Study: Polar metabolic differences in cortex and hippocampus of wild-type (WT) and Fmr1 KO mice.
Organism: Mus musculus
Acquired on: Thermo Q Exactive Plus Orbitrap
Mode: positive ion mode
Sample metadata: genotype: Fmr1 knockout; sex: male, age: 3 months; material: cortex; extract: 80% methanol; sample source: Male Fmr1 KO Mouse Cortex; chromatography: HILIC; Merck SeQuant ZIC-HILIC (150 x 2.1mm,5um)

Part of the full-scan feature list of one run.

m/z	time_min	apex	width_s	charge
295.129	6.32	8.7e4	10	-
267.155	6.32	8.6e4	25	-
89.060	6.32	7.6e4	32	-
142.086	6.32	6.7e4	17	-
91.030	6.32	6.6e4	9	-
107.071	6.32	6.5e4	14	-
188.128	6.34	4.5e5	20	-
160.060	6.34	3.5e5	20	-
652.604	6.34	1.3e5	17	-
286.996	6.34	1.1e5	17	-
194.118	6.37	5.2e5	155	-
654.344	6.37	2.2e5	20	-
231.000	6.37	1.2e5	29	-
146.027	6.37	1.0e5	30	-
120.066	6.37	9.8e4	23	-
714.565	6.37	8.2e4	14	-
203.139	6.39	4.8e5	43	-
111.056	6.39	3.9e5	22	-
74.024	6.39	2.2e5	19	-
194.048	6.39	1.9e5	41	-
714.089	6.39	1.7e5	9	-
191.103	6.39	1.5e5	22	-
96.045	6.39	1.4e5	45	-
270.145	6.39	1.2e5	26	-
212.085	6.39	1.1e5	62	-
205.090	6.39	9.4e4	28	-
352.124	6.39	8.0e4	16	-
187.108	6.42	3.2e5	30	-
253.082	6.42	2.0e5	25	-
600.358	6.42	1.6e5	22	-
150.027	6.42	1.1e5	58	-
428.275	6.42	9.2e4	33	-
83.050	6.42	6.4e4	10	-
802.905	6.42	6.0e4	10	-
196.097	6.44	1.4e5	17	-
188.092	6.44	1.0e5	22	-
131.118	6.44	1.0e5	48	-
158.165	6.44	8.7e4	43	-
744.583	6.47	2.3e5	25	-
600.156	6.47	1.4e5	25	-
